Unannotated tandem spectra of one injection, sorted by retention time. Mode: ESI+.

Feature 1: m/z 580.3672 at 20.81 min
580.368 <100>
242.925 <3>

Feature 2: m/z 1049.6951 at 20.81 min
1049.693 <100>
226.953 <5>

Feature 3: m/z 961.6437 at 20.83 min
961.642 <100>
226.952 <5>

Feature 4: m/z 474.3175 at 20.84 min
474.348 <4>
474.317 <100>
473.344 <11>

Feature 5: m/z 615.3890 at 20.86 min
615.389 <100>
309.280 <2>
199.133 <3>

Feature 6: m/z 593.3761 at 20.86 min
593.377 <100>
199.134 <2>

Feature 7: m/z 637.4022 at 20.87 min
637.403 <100>
362.926 <2>
309.278 <2>
294.939 <2>
226.951 <8>
199.134 <2>
90.977 <5>

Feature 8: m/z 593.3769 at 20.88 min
593.377 <100>
309.278 <1>
199.134 <2>

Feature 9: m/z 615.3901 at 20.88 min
615.389 <100>
309.280 <2>
199.133 <3>

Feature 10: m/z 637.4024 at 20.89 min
637.402 <100>
606.405 <1>
571.360 <2>
362.926 <2>
309.278 <2>
226.951 <9>
199.133 <2>
158.965 <2>
90.977 <3>

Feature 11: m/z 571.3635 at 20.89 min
571.364 <100>
540.355 <2>
199.133 <1>

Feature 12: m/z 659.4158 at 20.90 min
659.416 <100>
657.456 <3>
628.919 <2>
628.413 <3>
594.380 <2>
593.878 <4>
593.377 <5>
394.262 <4>
376.252 <4>
309.279 <2>
199.133 <3>
156.033 <5>
138.022 <4>

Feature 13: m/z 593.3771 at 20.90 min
593.377 <100>
562.371 <1>
309.280 <1>
199.133 <2>

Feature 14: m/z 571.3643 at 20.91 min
571.364 <100>
540.355 <3>
199.133 <1>

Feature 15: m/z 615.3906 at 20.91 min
615.390 <100>
549.350 <2>
309.279 <2>
199.133 <1>

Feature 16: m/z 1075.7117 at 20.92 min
1075.712 <100>
904.606 <1>
903.602 <2>
794.457 <1>
793.457 <3>
226.952 <2>
158.965 <1>

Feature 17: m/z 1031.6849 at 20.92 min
1031.686 <100>
859.579 <2>
749.427 <1>
226.952 <1>
90.977 <1>

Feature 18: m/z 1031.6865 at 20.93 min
1031.686 <100>
859.576 <2>
750.430 <2>
749.429 <2>
226.952 <1>
90.977 <2>

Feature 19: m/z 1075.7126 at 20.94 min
1075.712 <100>
1073.715 <2>
903.603 <2>
794.460 <2>
793.458 <2>

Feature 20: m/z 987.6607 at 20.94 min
987.659 <100>
226.953 <1>

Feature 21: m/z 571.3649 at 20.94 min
571.365 <100>
540.357 <4>

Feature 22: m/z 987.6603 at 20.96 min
987.660 <100>
815.552 <1>
705.404 <1>

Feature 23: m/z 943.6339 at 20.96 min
943.634 <100>
401.939 <1>
226.953 <2>
90.977 <2>

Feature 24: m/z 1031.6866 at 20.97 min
1031.684 <100>
1029.698 <2>
749.430 <2>
158.965 <1>
90.977 <1>

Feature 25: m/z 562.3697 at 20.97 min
562.369 <100>
527.335 <3>

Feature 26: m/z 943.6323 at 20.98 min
943.632 <100>
265.964 <1>
226.953 <1>
90.977 <2>

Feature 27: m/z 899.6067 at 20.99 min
899.606 <100>
226.952 <2>

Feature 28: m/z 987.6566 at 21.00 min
987.658 <100>
226.951 <2>

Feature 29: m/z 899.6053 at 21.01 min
899.607 <100>
226.951 <2>
90.976 <1>

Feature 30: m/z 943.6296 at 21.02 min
943.633 <100>
265.963 <2>
226.950 <2>
90.977 <3>

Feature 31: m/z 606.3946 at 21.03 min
606.395 <100>
265.962 <7>
226.951 <3>
129.987 <2>
90.977 <3>

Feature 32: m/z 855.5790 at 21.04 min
855.579 <100>
226.951 <3>
90.976 <2>

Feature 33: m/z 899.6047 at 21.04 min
899.606 <100>
226.952 <4>

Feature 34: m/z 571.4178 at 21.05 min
571.866 <5>
571.417 <100>
571.363 <12>

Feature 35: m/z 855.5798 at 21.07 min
855.581 <100>
226.953 <3>
90.977 <3>

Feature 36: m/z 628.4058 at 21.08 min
628.409 <100>
626.898 <2>

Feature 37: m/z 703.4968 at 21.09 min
703.496 <100>
701.481 <2>
672.938 <2>
672.437 <3>
671.938 <1>
671.434 <1>
420.216 <2>
362.927 <3>
294.940 <2>
226.952 <17>
158.964 <2>
90.977 <6>

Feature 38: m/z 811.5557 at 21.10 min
811.552 <100>
747.520 <4>
265.963 <9>
226.951 <10>
90.977 <7>

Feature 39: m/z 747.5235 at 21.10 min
747.522 <100>
745.505 <2>
226.953 <2>

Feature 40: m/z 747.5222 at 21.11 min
747.522 <100>
745.508 <1>
226.952 <1>

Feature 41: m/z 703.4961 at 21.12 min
703.495 <100>
701.946 <1>
701.478 <1>
672.938 <3>
672.434 <5>
671.432 <1>
430.914 <1>
420.215 <2>
362.927 <2>
294.941 <1>
226.952 <13>
158.964 <1>
90.977 <5>

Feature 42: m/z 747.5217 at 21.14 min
747.521 <100>
745.504 <1>
745.476 <1>
716.463 <1>
226.952 <1>

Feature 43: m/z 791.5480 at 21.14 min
791.547 <100>
789.529 <1>
226.951 <1>

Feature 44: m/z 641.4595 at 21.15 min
641.459 <100>
639.407 <7>
226.952 <6>
90.976 <5>

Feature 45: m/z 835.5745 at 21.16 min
835.574 <100>
833.558 <3>
702.472 <3>
430.914 <2>
362.926 <3>
226.952 <6>
90.977 <4>

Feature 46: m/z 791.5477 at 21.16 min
791.549 <100>
789.534 <1>
507.278 <1>
226.951 <1>
90.977 <1>

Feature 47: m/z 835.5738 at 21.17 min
835.574 <100>
833.558 <2>
702.472 <2>
551.303 <1>
430.914 <2>
362.926 <2>
226.951 <4>
158.964 <1>
90.976 <3>

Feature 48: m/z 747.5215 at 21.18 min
747.522 <100>
745.491 <4>
716.962 <2>
716.462 <4>
226.952 <3>

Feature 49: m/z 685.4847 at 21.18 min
685.485 <100>
683.431 <5>
650.926 <5>
650.420 <4>
621.892 <3>
621.386 <5>
226.951 <4>
90.977 <4>

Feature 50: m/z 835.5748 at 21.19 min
835.574 <100>
833.556 <1>
702.470 <2>
551.303 <1>
430.915 <1>
362.926 <2>
294.939 <1>
226.952 <4>
158.965 <1>
90.977 <2>

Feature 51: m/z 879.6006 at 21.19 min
879.602 <100>
877.585 <2>
595.329 <1>
265.963 <2>
226.951 <4>
129.988 <1>
90.976 <1>

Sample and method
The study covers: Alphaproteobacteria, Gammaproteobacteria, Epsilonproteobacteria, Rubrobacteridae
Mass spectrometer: maXis
Preparation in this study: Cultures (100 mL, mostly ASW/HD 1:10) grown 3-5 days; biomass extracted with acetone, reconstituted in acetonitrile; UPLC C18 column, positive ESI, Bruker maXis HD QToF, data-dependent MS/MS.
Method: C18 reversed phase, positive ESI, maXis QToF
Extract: acetone extract of biomass
Material: bacterial cells
Study: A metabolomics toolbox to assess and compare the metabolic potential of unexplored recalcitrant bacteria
